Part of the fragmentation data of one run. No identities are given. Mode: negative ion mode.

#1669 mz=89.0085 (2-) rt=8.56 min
above 50% of base peak: 59.013, 71.013, 87.008
10-50%: 76.926, 84.077

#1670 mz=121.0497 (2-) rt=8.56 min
above 50% of base peak: 71.013
10-50%: 59.013, 89.023, 101.023, 121.049
below 10%: 52.402, 54.126, 77.941, 84.225, 86.361, 96.223, 101.063, 107.876, 133.574, 133.591, 137.797, 138.558

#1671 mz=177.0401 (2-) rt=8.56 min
above 50% of base peak: 59.013, 72.992, 97.029, 115.039, 177.040
10-50%: 69.033, 71.013, 73.028, 85.028, 87.008, 87.044, 89.023, 103.003, 113.023, 129.019, 141.018, 159.029
below 10%: 73.669, 75.008, 76.935, 77.938, 83.704, 86.357, 99.008, 107.868, 121.780, 138.556, 155.478

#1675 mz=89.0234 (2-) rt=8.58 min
above 50% of base peak: 89.023
below 10%: 59.013, 71.013, 87.007

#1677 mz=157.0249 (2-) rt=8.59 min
above 50% of base peak: 113.035
10-50%: 70.029, 114.019, 157.025
below 10%: 71.024, 83.049, 90.970, 113.060, 155.447

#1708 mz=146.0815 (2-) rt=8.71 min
above 50% of base peak: 146.082
10-50%: 57.034, 82.029, 100.039, 126.055, 128.034
below 10%: 70.483, 71.049, 72.008, 72.044, 76.770, 76.810, 76.883, 77.936, 80.293, 80.305, 83.049, 83.906, 85.028, 96.690, 96.697, 100.076, 107.010, 127.038, 128.071, 129.018, 133.300, 155.479

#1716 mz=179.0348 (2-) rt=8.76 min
above 50% of base peak: 75.008, 135.044
10-50%: 59.013, 99.008, 125.024, 143.034, 161.045, 179.035
below 10%: 71.013, 71.049, 72.992, 73.029, 81.034, 87.008, 97.029, 99.044, 134.037

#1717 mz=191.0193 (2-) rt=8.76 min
above 50% of base peak: 129.019
10-50%: 57.034, 71.013, 85.029, 99.008
below 10%: 67.018, 72.992, 87.007, 99.044, 173.007, 173.046, 191.021

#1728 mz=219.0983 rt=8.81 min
above 50% of base peak: 131.045, 175.072
10-50%: 74.024, 219.099
below 10%: 87.055, 118.050, 129.019, 157.061

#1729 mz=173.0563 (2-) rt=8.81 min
above 50% of base peak: 155.046
10-50%: 58.029, 70.029, 96.008, 114.019, 131.045, 173.056
below 10%: 84.044, 87.055, 93.034, 111.055, 113.035, 129.066, 150.018

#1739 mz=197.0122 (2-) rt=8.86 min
above 50% of base peak: 80.964, 197.012
below 10%: 79.956, 153.092

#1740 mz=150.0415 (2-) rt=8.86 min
above 50% of base peak: 133.015, 150.042
10-50%: 66.009, 126.030
below 10%: 107.035, 108.020

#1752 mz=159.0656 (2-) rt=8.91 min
above 50% of base peak: 159.066
10-50%: 83.049, 113.060, 121.029, 123.044
below 10%: 69.034, 76.822, 81.033, 85.065, 95.049, 97.065, 115.076, 133.377, 141.055, 155.575, 157.050

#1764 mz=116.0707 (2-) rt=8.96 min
above 50% of base peak: 116.071
below 10%: 61.942, 64.059, 69.832, 70.698, 76.383, 76.428, 79.810, 79.852, 79.857, 83.483, 83.500, 83.541, 96.227, 98.024, 100.905, 107.883, 111.724, 133.681

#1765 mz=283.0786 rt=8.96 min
above 50% of base peak: 61.987
below 10%: 142.066, 182.028, 222.023

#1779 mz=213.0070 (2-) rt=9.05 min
above 50% of base peak: 213.008
10-50%: 80.964
below 10%: 71.013, 79.956, 85.029, 86.368, 94.979, 113.024, 131.034, 133.266, 134.974, 136.991, 152.986, 155.446

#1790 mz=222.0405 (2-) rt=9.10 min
above 50% of base peak: 150.055, 160.040, 162.019
10-50%: 59.013, 159.032, 176.035, 178.051, 222.041
below 10%: 71.012, 100.039, 106.029, 107.037, 108.044, 114.055, 117.034, 126.055, 132.044, 134.024, 134.060, 138.054, 156.066, 180.088

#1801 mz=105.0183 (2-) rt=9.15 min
above 50% of base peak: 105.018
10-50%: 59.013, 72.992, 75.008
below 10%: 54.129, 70.498, 76.769, 86.366, 96.229, 107.885

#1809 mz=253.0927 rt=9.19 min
above 50% of base peak: 101.023, 161.045
10-50%: 59.013, 71.013, 73.029, 85.028, 113.023, 253.093
below 10%: 83.013, 89.023, 91.039, 95.012, 131.034

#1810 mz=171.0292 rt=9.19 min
above 50% of base peak: 109.029, 127.039
10-50%: 81.034, 108.021, 171.029
below 10%: 65.038, 69.033, 71.013, 72.992

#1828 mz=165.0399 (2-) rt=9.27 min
above 50% of base peak: 75.008, 165.040
10-50%: 129.019
below 10%: 55.018, 57.033, 59.013, 69.034, 71.013, 72.992, 73.028, 81.033, 85.028, 87.044, 89.023, 103.039, 117.055, 121.029, 147.029, 147.044, 147.066, 149.009

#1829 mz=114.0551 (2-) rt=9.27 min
above 50% of base peak: 114.055
below 10%: 66.034, 69.806, 70.698, 72.059, 76.010, 76.194, 77.946, 79.437, 83.088, 83.189, 83.307, 86.024, 91.190, 95.816, 96.230, 107.885, 112.040, 133.429

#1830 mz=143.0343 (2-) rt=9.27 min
above 50% of base peak: 99.044
10-50%: 143.034
below 10%: 61.403, 68.061, 70.696, 73.366, 76.709, 80.156, 87.786, 87.798, 88.205, 89.133, 96.224, 117.362, 118.578, 121.786, 133.155, 155.307

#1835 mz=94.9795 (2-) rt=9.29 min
above 50% of base peak: 76.969
10-50%: 94.980

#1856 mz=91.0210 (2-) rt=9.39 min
above 50% of base peak: 74.990, 93.000
10-50%: 91.021
below 10%: 59.013, 59.966, 75.961

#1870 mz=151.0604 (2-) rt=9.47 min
above 50% of base peak: 59.013, 71.013, 89.023, 101.023, 151.061
10-50%: 73.028
below 10%: 55.018, 83.012, 85.028, 87.008, 108.019, 113.023, 119.034, 121.783, 123.043, 131.034, 133.049

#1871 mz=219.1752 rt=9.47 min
above 50% of base peak: 219.176
below 10%: 76.044, 76.053, 82.967, 83.042, 83.090, 129.018, 131.045, 139.944, 175.071

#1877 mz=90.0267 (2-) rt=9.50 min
above 50% of base peak: 90.027
below 10%: 51.441, 51.555, 67.496, 70.383, 70.564, 70.597, 70.698, 73.180, 73.399, 73.595, 76.629, 76.634, 76.652, 76.715, 76.868, 76.873, 77.944, 86.364, 87.925, 96.226, 101.164, 107.880

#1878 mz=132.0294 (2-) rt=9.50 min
above 50% of base peak: 114.019
10-50%: 70.029, 72.992, 132.030
below 10%: 77.941, 84.029, 86.023, 86.364, 121.782

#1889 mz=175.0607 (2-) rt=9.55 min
above 50% of base peak: 115.039, 175.061
10-50%: 85.065, 113.060, 131.045
below 10%: 59.013, 74.024, 85.028, 87.055, 113.024, 131.070, 145.061, 157.050

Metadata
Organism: Homo sapiens
Instrument: Thermo Q Exactive HF hybrid Orbitrap
Material: feces
Time: infancy
Clinical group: peanut allergic
Run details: chromatography: HILIC; SeQuant ZIC-pHILIC (150 x 2.1 mm,5um); allergic infant: Allergic infant
Project: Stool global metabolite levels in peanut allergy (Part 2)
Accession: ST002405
